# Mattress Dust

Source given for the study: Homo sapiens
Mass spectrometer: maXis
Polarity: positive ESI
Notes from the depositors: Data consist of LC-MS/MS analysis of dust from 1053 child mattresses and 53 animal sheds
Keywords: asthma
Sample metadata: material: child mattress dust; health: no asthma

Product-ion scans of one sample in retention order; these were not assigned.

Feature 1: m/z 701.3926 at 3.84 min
(701.3936 100)

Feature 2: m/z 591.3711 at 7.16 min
(311.1252 4)
(591.3704 100)

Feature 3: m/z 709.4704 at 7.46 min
(399.2752 5)
(709.4701 100)

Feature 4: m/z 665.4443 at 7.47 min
(355.1507 13)
(356.1489 5)
(357.1456 3)
(665.4437 100)

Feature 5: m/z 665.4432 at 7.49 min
(355.1519 10)
(356.1512 3)
(357.1466 2)
(665.4428 100)

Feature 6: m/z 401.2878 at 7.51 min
(147.0429 1)
(239.2341 1)
(282.2777 1)
(296.2951 26)
(297.2985 7)
(298.2991 1)
(401.2878 100)

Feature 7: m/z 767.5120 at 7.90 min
(341.2624 3)
(443.2054 17)
(767.5101 100)

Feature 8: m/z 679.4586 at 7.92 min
(679.4586 100)

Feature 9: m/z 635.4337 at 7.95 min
(144.0751 2)
(166.0890 2)
(635.4330 100)

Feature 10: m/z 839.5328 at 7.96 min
(227.1998 6)
(385.2935 7)
(487.2365 4)
(839.5332 100)

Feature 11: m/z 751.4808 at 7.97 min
(227.2002 2)
(228.2043 2)
(229.2086 1)
(751.4793 100)

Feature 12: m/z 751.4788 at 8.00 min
(228.2034 4)
(595.3437 3)
(595.8555 4)
(751.4785 100)

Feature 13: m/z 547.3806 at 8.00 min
(121.0639 3)
(147.0763 2)
(177.1119 2)
(184.0694 3)
(188.1009 2)
(247.2037 4)
(291.2295 5)
(363.1646 2)
(407.1999 2)
(451.2324 2)
(495.2602 2)
(547.3795 100)

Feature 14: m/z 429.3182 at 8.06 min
(310.3107 100)
(311.3133 29)
(312.3116 3)
(429.3188 28)

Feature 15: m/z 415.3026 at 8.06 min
(136.9200 6)
(147.0438 8)
(165.0550 5)
(283.2619 17)
(415.3034 100)

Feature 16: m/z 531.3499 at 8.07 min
(133.0877 1)
(228.2054 1)
(331.1701 1)
(411.3074 2)
(529.3167 3)
(529.8132 2)
(531.3492 100)

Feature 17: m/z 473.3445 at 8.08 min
(121.0644 6)
(247.2048 7)
(363.1772 6)
(473.3420 100)

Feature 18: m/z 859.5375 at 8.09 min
(531.2580 4)
(532.2560 2)
(859.5356 100)

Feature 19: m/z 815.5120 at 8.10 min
(133.0861 1)
(815.5106 100)

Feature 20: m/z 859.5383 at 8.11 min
(531.2620 5)
(859.5372 100)

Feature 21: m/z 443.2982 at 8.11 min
(243.1202 4)
(441.2630 5)
(441.7665 3)
(443.2968 100)

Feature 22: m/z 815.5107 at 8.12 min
(291.2277 2)
(815.5113 100)

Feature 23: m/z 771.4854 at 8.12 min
(133.0876 1)
(247.2080 1)
(771.4843 100)

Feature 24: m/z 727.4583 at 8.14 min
(133.0859 1)
(727.4584 100)

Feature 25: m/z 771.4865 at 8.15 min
(771.4846 100)

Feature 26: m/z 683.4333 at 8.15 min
(371.1616 2)
(683.4317 100)

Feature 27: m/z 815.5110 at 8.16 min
(815.5102 100)

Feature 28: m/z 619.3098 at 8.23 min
(133.0878 2)
(165.0929 2)
(177.1115 2)
(247.2059 2)
(499.3582 7)
(500.3643 4)
(539.3542 2)
(619.3085 100)

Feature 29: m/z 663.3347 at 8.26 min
(133.0842 2)
(177.1121 2)
(543.3842 5)
(544.3883 2)
(563.3996 2)
(564.4005 1)
(663.3344 100)

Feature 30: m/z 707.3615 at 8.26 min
(133.0868 2)
(587.4134 2)
(588.4074 1)
(605.4177 4)
(606.4255 2)
(607.4287 4)
(608.4286 2)
(707.3596 100)

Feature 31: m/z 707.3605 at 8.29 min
(587.4045 6)
(606.4327 2)
(607.4213 3)
(707.3600 100)

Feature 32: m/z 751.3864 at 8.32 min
(631.4307 4)
(649.4406 3)
(650.4456 5)
(651.4597 5)
(751.3842 100)

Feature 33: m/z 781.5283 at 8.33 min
(781.5261 100)

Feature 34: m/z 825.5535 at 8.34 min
(825.5496 100)

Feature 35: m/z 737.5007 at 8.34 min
(133.0860 1)
(737.5007 100)

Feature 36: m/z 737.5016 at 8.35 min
(737.5002 100)

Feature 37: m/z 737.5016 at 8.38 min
(133.0850 2)
(737.5002 100)

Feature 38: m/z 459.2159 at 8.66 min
(135.0445 100)
(136.0458 11)
(146.0729 3)
(161.0963 63)
(162.0994 4)
(281.1138 3)
(307.1676 3)
(315.2231 3)
(395.1805 3)

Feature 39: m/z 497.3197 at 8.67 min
(133.0851 8)
(144.0769 9)
(177.1109 7)
(333.1884 13)
(377.2106 7)
(497.3182 100)

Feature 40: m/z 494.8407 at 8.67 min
(133.0863 97)
(144.0768 68)
(177.1104 100)
(188.1042 39)
(221.1349 44)
(282.2781 75)
(333.1895 56)
(377.2108 40)
(419.2267 38)

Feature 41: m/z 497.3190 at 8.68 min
(133.0851 10)
(333.1880 7)
(377.2178 9)
(497.3181 100)

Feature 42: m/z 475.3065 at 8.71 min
(133.0861 7)
(177.1108 5)
(210.1169 6)
(282.2788 29)
(283.2811 20)
(475.3054 100)

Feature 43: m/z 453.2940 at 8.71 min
(133.0883 10)
(144.0804 9)
(453.2910 100)

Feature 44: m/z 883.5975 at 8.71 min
(283.2635 5)
(883.5959 100)

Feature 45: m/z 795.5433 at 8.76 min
(133.0856 1)
(177.1129 1)
(283.2617 1)
(284.2647 1)
(793.5287 1)
(795.5432 100)

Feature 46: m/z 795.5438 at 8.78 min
(133.0848 1)
(177.1095 1)
(183.2122 1)
(283.2645 1)
(793.5267 1)
(795.5435 100)

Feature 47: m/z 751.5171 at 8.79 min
(177.1121 1)
(283.2635 2)
(751.5166 100)

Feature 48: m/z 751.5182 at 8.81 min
(283.2628 1)
(751.5169 100)

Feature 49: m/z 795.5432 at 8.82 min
(133.0845 3)
(283.2614 4)
(793.5236 4)
(795.5416 100)

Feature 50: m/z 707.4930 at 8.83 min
(133.0849 1)
(707.4913 100)

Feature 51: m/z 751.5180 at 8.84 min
(283.2645 2)
(284.2621 1)
(749.4889 1)
(751.5168 100)

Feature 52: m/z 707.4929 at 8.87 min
(184.0768 1)
(283.2647 1)
(707.4911 100)

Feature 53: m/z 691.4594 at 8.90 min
(255.2347 2)
(691.4604 100)

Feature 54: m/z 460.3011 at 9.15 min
(457.3441 11)
(460.3006 100)

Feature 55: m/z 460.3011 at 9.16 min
(144.0755 14)
(166.0885 14)
(460.3036 100)

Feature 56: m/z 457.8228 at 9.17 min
(133.0868 23)
(135.0433 29)
(144.0761 27)
(166.0877 35)
(177.1167 31)
(352.3561 100)
(353.3611 54)

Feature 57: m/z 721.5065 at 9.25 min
(184.0723 2)
(333.1498 2)
(721.5068 100)

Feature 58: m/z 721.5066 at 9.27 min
(134.0959 1)
(721.5052 100)

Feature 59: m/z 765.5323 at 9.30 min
(333.1484 1)
(765.5298 100)

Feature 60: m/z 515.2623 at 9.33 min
(133.0858 2)
(142.9383 10)
(239.1470 2)
(395.3135 6)
(396.3185 2)
(435.3057 4)
(435.3611 2)
(513.3713 1)
(515.2612 100)
